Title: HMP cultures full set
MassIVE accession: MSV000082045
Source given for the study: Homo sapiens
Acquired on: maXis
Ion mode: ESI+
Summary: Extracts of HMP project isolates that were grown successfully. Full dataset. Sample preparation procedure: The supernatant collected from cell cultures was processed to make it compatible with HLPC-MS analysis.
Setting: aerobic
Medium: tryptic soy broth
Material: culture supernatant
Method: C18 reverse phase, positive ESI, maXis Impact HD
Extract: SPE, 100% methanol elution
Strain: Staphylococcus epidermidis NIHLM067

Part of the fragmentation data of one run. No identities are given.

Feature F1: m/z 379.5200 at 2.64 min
83.9959 290
101.9983 554
118.0225 997
119.0249 60
120.0161 356
121.0204 50
141.0284 144
143.0432 663
144.0451 46
169.0099 181
169.0478 88
171.0249 509
172.0281 62
183.0189 239
194.0248 112
197.0295 68
199.0073 306
217.0238 999
218.0277 99
219.0373 54
226.9890 606
227.9922 65
229.0033 442
245.0059 944
246.0085 81
247.0038 83
268.0319 576
269.0329 71
273.0246 49
288.0259 51
316.0081 167
326.0090 225
342.0128 135
344.0120 861
345.0153 127
373.9840 69

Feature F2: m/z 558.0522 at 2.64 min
171.0614 53
263.0079 279
264.0101 42
360.0136 999
361.0159 205

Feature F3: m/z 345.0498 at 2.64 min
86.0465 223
110.0112 999
111.0131 71
116.0074 225
137.9930 111
165.9754 76
178.0427 308
183.0560 72
206.0240 61
211.0381 61
217.0404 55
223.0434 595
224.0456 63
229.0406 621
230.0432 82
234.0024 53
251.0248 759
252.0264 75

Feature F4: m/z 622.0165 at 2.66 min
116.0081 132
120.0164 139
136.0043 309
217.0250 440
218.0273 59
235.0264 127
245.0065 521
246.0091 78
263.0086 226
360.0141 999
361.0168 219
479.0305 49
507.0094 105
522.9974 68
622.0157 71

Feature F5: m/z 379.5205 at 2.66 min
83.9959 365
86.0470 100
101.9980 636
116.0070 66
118.0227 999
119.0258 71
120.0170 454
121.0181 81
141.0290 155
143.0434 585
169.0099 191
169.0466 101
171.0260 538
183.0197 146
194.0237 166
197.0304 78
199.0092 346
217.0253 970
218.0275 123
226.9889 714
227.9840 55
229.0038 350
229.0424 54
230.0048 51
244.0061 51
245.0060 993
246.0090 170
247.0066 105
268.0324 652
269.0355 51
316.0096 107
326.0084 240
342.0103 133
344.0113 851
345.0153 143
373.9847 97

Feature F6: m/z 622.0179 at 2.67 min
116.0084 167
120.0165 143
136.0043 300
217.0249 403
218.0281 50
229.0409 56
235.0273 127
245.0063 513
246.0086 83
263.0086 214
360.0148 999
361.0184 198
479.0292 51
507.0105 98
522.9968 65
622.0197 75

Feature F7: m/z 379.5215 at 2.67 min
83.9963 288
86.0461 87
101.9984 311
115.0260 122
116.0077 129
118.0227 999
120.0165 559
141.0267 237
143.0440 657
169.0102 91
169.0452 180
171.0237 414
183.0222 185
198.0282 75
199.0079 331
200.0368 71
210.9978 98
213.9831 75
217.0242 976
218.0258 87
226.9907 751
227.9901 75
229.0033 382
229.0379 184
243.0328 78
245.0079 797
246.0108 148
247.0043 145
268.0341 487
316.0074 126
321.0059 83
326.0107 318
342.0179 78
343.0194 145
344.0140 913
345.0156 130

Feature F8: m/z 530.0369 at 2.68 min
120.0166 44
127.0196 138
155.0019 188
229.0408 999
230.0433 132
302.0011 118
376.0389 82
530.0372 159

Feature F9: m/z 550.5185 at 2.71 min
127.0181 51
132.9907 45
136.0036 235
155.0007 147
183.0555 80
212.9794 89
217.0227 126
229.9976 999
230.9997 95
235.0254 163
245.0049 68
252.0080 41
263.0077 75
326.0475 41
337.0556 117
365.0371 177

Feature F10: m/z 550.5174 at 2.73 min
86.0464 109
116.0075 48
120.0157 68
127.0201 59
132.9903 59
136.0035 307
155.0013 202
183.0557 136
211.0371 44
212.9788 95
215.0293 96
217.0232 145
229.0379 68
229.9972 999
230.9978 105
235.0254 163
245.0030 117
252.0080 56
263.0050 87
326.0457 141
337.0558 123
360.0114 45
365.0360 193
399.0020 42

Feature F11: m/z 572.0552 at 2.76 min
86.0456 262
98.0034 73
110.0113 126
116.0068 305
120.0142 336
125.9858 124
169.0453 429
171.0591 131
183.0558 154
187.0101 166
195.0125 104
197.0271 715
198.0286 79
199.0380 85
211.0364 84
215.0284 371
217.0206 380
219.0359 73
226.9885 72
229.0388 327
229.9957 83
245.0040 145
247.0144 108
263.0020 72
279.0276 206
294.0338 74
344.0066 70
362.0256 85
376.0351 338
377.0358 141
473.0365 941
474.0393 163
474.5060 820
475.0058 324
475.5063 89
572.0557 999

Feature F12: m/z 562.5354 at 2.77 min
83.9944 153
86.0456 98
98.0033 73
101.0134 87
118.0211 387
120.0143 420
125.9861 138
167.0300 115
171.0594 643
172.0625 86
183.0168 61
195.0112 200
199.0043 363
199.0405 388
208.9831 66
217.0213 420
226.9857 443
229.0003 141
245.0017 400
247.0018 93
292.0164 229
326.0053 146
341.0212 95
342.0078 423
343.0099 83
344.0069 999
345.0080 163
358.0295 82
391.0185 116
405.0081 144
427.0533 131
455.0332 291
456.0373 70
472.0510 141
486.0270 62
555.0473 65

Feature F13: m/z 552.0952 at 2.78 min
86.0456 153
183.0536 231
211.0352 312
215.0288 47
229.0367 999
230.0405 120
324.0627 247
325.0637 61
326.0403 61
342.0651 132
439.0681 84
552.0950 855

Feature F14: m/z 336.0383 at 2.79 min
86.0455 484
98.0040 102
120.0143 999
121.0174 83
125.9854 97
132.0298 310
167.0283 69
169.0431 43
171.0586 336
183.0344 227
195.0101 114
197.0243 43
199.0401 164
217.0208 87
245.0023 67
279.0269 51
294.0299 62
296.0451 133
314.0253 82

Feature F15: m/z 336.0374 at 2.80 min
86.0451 455
98.0036 134
102.9954 45
120.0139 999
121.0170 80
125.9854 112
132.0295 318
167.0288 96
169.0421 51
171.0584 326
182.0223 49
183.0338 152
195.0099 134
197.0242 51
199.0397 195
217.0199 58
245.0018 80
279.0258 49
294.0291 47
296.0444 130
314.0241 84

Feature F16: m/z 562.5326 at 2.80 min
83.9930 122
86.0453 100
101.0135 77
118.0202 335
120.0139 367
125.9871 100
136.0017 58
167.0288 74
171.0586 589
172.0596 53
195.0117 167
199.0034 316
199.0397 457
207.9896 52
217.0202 257
226.9847 502
228.9990 136
229.0349 571
229.9951 52
245.0000 314
247.0013 60
292.0165 214
318.0175 59
326.0038 174
341.0154 79
342.0056 290
343.0050 51
344.0054 999
345.0089 185
391.0173 130
405.0040 220
427.0494 126
455.0314 225
456.0307 78
472.0470 127
486.0216 67

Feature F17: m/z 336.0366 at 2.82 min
86.0446 488
98.0026 108
120.0138 999
121.0166 81
125.9846 125
132.0289 341
167.0251 55
169.0444 57
171.0575 340
183.0333 239
195.0107 155
199.0395 168
217.0194 51
245.0022 45
279.0274 70
296.0415 124
314.0225 54

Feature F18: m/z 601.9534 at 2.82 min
86.0449 148
116.0054 480
120.0140 334
127.0155 42
166.9920 248
183.0529 55
214.9707 49
215.0248 41
217.0203 853
218.0226 93
229.0361 164
242.9532 43
245.0013 505
246.0045 71
263.0013 157
265.0179 84
326.0387 74
339.9578 616
340.9606 145
360.0057 999
361.0082 235
458.9698 491
459.9726 116
486.9508 334
487.9512 85
601.9557 87

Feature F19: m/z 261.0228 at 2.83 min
86.0451 263
102.9954 46
113.9785 39
114.0266 62
120.0132 823
121.0170 90
170.0128 33
188.0437 135
216.0246 150
233.0417 237
234.0433 59
261.0225 999

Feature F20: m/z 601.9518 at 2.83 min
86.0448 167
116.0046 435
120.0137 158
136.0072 68
154.9975 42
166.9907 393
183.0512 41
201.0221 45
211.0307 63
211.9913 55
214.9725 43
217.0188 781
218.0223 115
229.0331 226
241.0296 58
244.9994 477
246.0021 78
256.9597 45
263.0005 146
300.0381 40
326.0338 81
339.9555 717
340.9583 83
341.9569 64
344.0026 49
360.0047 999
361.0077 208
373.9763 49
458.9692 533
459.9756 92
486.9500 336
487.9485 66
601.9484 126

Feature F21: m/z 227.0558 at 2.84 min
86.0447 490
111.9855 40
114.0254 73
115.9993 35
153.9704 39
154.0746 106
180.9989 105
182.0564 271
183.9722 26
199.9851 39
207.9901 33
211.0005 73
227.0558 999

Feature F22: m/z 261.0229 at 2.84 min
86.0449 276
112.9711 40
113.9768 28
114.0260 35
120.0135 660
121.0147 94
135.9992 36
188.0428 199
216.0238 98
233.0421 377
261.0228 999

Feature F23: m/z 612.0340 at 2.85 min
86.0439 287
101.0115 91
116.0043 206
118.0191 123
120.0131 258
169.0397 119
171.0567 262
173.9724 999
174.9711 119
195.0092 231
197.0246 119
199.0034 146
199.0373 671
200.0370 113
215.0256 116
217.0180 238
226.9850 347
228.9967 114
229.0342 355
229.9896 145
244.9872 371
246.0020 79
254.9789 137
259.0175 333
287.0002 780
288.0007 169
298.0581 131
326.0016 87
326.0327 106
342.0008 212
344.0024 793
345.0032 196
379.9650 83
464.0488 101
583.0184 307
584.0255 84

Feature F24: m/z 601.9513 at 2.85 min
83.9917 93
86.0452 249
116.0047 556
120.0131 186
136.0016 87
144.0226 290
154.9949 79
166.9925 163
167.0297 132
169.9676 154
183.0508 151
195.0076 176
211.9866 109
217.0184 662
218.0175 96
226.9883 140
229.0016 84
229.0335 561
229.9890 150
230.0360 95
244.9986 466
245.9991 110
263.0009 357
326.0356 215
339.9529 529
340.9612 136
344.0014 163
360.0037 999
361.0051 198
455.0263 104
458.9673 361
473.0287 124
486.9485 239
487.9452 118
583.0225 114
601.9533 112

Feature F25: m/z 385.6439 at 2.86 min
86.0670 395
87.0681 43
98.0290 75
100.0435 42
116.0346 63
120.0441 999
126.0162 101
132.0622 402
167.0678 70
169.0850 138
171.1027 568
172.1024 122
184.0885 299
195.0597 87
197.0756 150
198.0869 87
199.0911 659
212.0793 72
215.0842 42
217.0750 159
279.0967 68
280.1268 41
294.1050 62
296.1176 93
298.1346 170
314.1057 77
324.1090 86
342.0923 462
343.0982 73
376.1240 77

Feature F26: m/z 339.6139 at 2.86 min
86.0667 223
116.0351 799
117.0377 116
118.0294 40
120.0370 51
156.0384 42
183.0454 62
185.0563 182
195.0391 154
197.0622 54
212.0618 999
213.0620 114
223.0249 64
234.0629 43
280.1104 95
325.1181 413

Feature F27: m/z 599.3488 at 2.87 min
86.0900 88
119.0759 133
120.0766 156
126.0500 59
132.0983 68
169.1310 196
195.0743 61
197.1263 270
199.1054 76
212.1012 43
213.0836 54
217.1323 144
229.1545 78
230.1116 223
245.1257 104
263.1365 66
279.1725 84
280.1633 56
296.1961 143
298.1736 51
314.1861 52
331.1605 147
342.1816 90
360.1940 162
363.2166 54
376.2214 148
377.2266 51
395.2638 81
402.7370 48
411.7435 136
412.2419 90
473.2777 999
474.2810 280
475.2818 48
496.3140 62
572.3474 61

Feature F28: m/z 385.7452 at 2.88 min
86.0898 506
98.0536 45
116.0648 45
120.0759 999
121.0787 75
126.0483 76
126.0872 91
132.0970 422
154.0856 79
167.1155 90
169.1322 125
171.1468 405
172.1489 44
184.0754 43
184.1366 325
195.1110 126
197.1282 163
198.1335 158
199.1427 321
217.1319 93
245.1310 53
279.1649 62
280.1999 73
294.1824 55
296.1967 117
298.2134 205
314.1877 96
324.1931 114
342.1812 216
343.1875 72
367.2737 46
376.2178 68

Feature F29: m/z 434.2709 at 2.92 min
86.0892 538
87.0939 73
98.0516 45
116.0652 66
120.0765 250
126.0501 102
132.0981 460
133.1012 53
169.1301 759
170.1328 112
171.1422 87
184.1380 95
195.1113 70
197.1248 948
198.1294 129
217.1277 64
233.1640 64
245.1233 58
247.1622 292
279.1696 231
294.1763 98
295.1889 194
295.6900 71
296.1963 561
297.1999 58
314.1856 41
342.1794 200
343.1859 55
367.2702 99
376.2262 112
393.2484 92
395.2658 999
396.2695 259

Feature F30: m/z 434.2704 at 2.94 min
86.0891 520
116.0650 90
120.0760 269
121.0801 80
126.0505 125
132.0983 342
169.1308 699
170.1320 162
174.0706 62
180.0991 114
184.1345 69
195.1117 111
197.1267 712
198.1312 162
201.1223 73
233.1671 127
237.1900 166
247.1653 292
279.1660 185
292.1638 63
293.1837 241
294.1927 120
295.1922 75
295.6898 83
296.1953 699
297.1996 66
314.1809 121
321.1795 93
342.1748 168
367.2661 70
391.2545 65
393.2449 101
395.2634 999
396.2711 213
414.2373 73
432.2200 70

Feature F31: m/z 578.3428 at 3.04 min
86.0890 561
101.0643 307
116.0620 173
120.0773 471
126.0527 152
132.0984 325
141.0996 221
155.1145 219
156.0798 127
183.1470 200
184.1081 104
195.1095 190
197.1268 338
200.1383 999
207.1104 121
211.1417 121
215.1432 115
217.1310 367
227.1017 234
228.1361 304
229.1517 321
264.1400 106
279.1669 248
294.1720 113
295.1656 146
296.1979 230
342.1817 207
344.1807 325
391.2403 181
405.2129 125
409.2469 121
455.2657 219
473.2775 630
474.2903 154
532.3160 121
576.3119 123

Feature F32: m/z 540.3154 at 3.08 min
86.0890 415
98.0560 135
116.0665 485
120.0770 317
132.0972 431
140.0685 144
152.0695 170
169.1320 738
180.1017 191
195.1474 101
197.1255 387
215.1394 271
223.1419 266
229.1467 249
247.1664 116
251.1380 426
252.1418 129
266.1145 104
279.1360 391
279.1757 154
292.1277 124
295.1908 364
295.6896 136
296.1968 201
310.1398 274
342.1812 208
352.7073 225
353.2003 111
381.2103 224
395.2726 189
409.2102 349
473.2800 999
474.2779 284
480.2845 165
492.3221 173
508.2783 356

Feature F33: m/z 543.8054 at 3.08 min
116.0662 657
120.0523 247
120.0747 369
132.0973 430
152.0667 241
154.1178 172
167.0779 180
169.1314 515
180.1003 545
197.1279 639
215.1436 162
217.1309 188
223.1450 999
224.1481 162
229.1564 359
251.1395 873
279.1358 519
280.1346 150
292.1283 205
295.1865 357
295.6905 221
296.2009 334
342.1852 403
352.7006 144
353.2096 332
376.2283 350
381.2110 152
395.2722 294
409.2108 247
410.2152 201
473.2809 551
474.2827 460
492.3193 205
508.2820 144
509.2854 186
541.2676 144

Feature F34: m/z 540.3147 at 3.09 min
86.0890 451
116.0643 185
120.0752 474
132.0974 556
154.0890 101
169.1298 427
180.0949 146
185.0896 143
197.1274 243
215.1381 240
217.1279 109
223.1431 356
229.1549 128
247.1616 122
251.1384 808
252.1401 117
279.1327 459
279.1683 126
295.1895 437
296.2010 213
310.1397 173
342.1856 247
352.7053 216
353.2023 92
376.1839 133
376.2248 187
381.2114 302
395.2594 160
409.2099 317
410.2148 97
473.2763 999
474.2813 302
480.2851 104
492.3270 167
508.2800 272
509.2826 143

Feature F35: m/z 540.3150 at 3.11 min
86.0889 537
116.0650 386
120.0738 438
132.0986 895
181.1305 203
185.0956 217
195.1128 250
197.1263 561
198.1310 311
215.1373 999
223.1429 448
229.1553 721
251.1369 523
264.1425 240
279.1392 768
279.1677 236
281.1129 198
292.1303 391
295.1902 481
295.6907 240
297.1977 288
342.1790 320
352.6992 297
368.7229 203
381.2186 316
409.2116 702
411.2069 221
415.2217 231
434.7770 212
455.2793 212
473.2782 702
492.3181 471
509.2945 198
525.7568 264
535.3461 207
537.2997 212

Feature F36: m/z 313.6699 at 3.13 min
86.0910 95
116.0665 999
117.0729 49
132.0527 91
136.0427 60
152.0609 50
160.0484 56
178.0595 699
179.0635 60
183.1479 51
188.0455 104
205.0707 101
206.0556 422
207.0536 72
211.1521 48
217.0769 72
231.0875 70
255.1244 62
273.1343 878
274.1386 135
301.1284 714
302.1318 187

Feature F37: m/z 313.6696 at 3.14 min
86.0895 216
116.0656 574
160.0505 133
161.0536 42
178.0582 931
179.0620 106
183.1503 142
186.0966 54
188.0410 62
200.1638 43
206.0541 588
217.0731 42
273.1357 999
274.1384 133
301.1315 324
302.1314 96

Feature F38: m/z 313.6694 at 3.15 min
86.0893 168
116.0654 681
117.0700 73
142.1156 45
149.0594 62
150.1221 45
159.0247 52
160.0478 118
178.0589 999
179.0578 66
184.1494 47
186.0996 43
188.0435 69
205.0678 66
206.0534 462
209.0848 45
217.0559 41
231.0811 111
261.0199 52
273.1351 962
274.1346 65
292.1471 54
301.1301 905
302.1221 77

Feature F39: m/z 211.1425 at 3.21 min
86.0889 119
92.9810 25
97.9840 21
98.0521 24
98.9673 26
101.0625 17
114.0812 26
123.0794 34
127.0826 23
135.0049 20
138.1235 18
143.9940 17
151.0877 30
153.0543 17
154.0692 27
155.0741 20
155.1436 26
158.0295 24
169.1058 32
170.0716 20
171.1062 20
177.0267 37
180.9592 22
183.1438 51
189.0069 17
189.0724 26
194.1156 11
195.0790 22
197.1336 26
211.1407 999

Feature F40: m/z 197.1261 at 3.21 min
93.0641 46
98.0546 59
98.0742 96
100.0719 59
120.0757 59
125.1103 127
137.0422 64
141.1346 41
151.1474 66
154.0672 68
166.0894 59
169.0985 43
169.1269 107
169.8787 34
171.1455 50
179.1009 57
180.0979 52
195.1109 66
197.1258 999
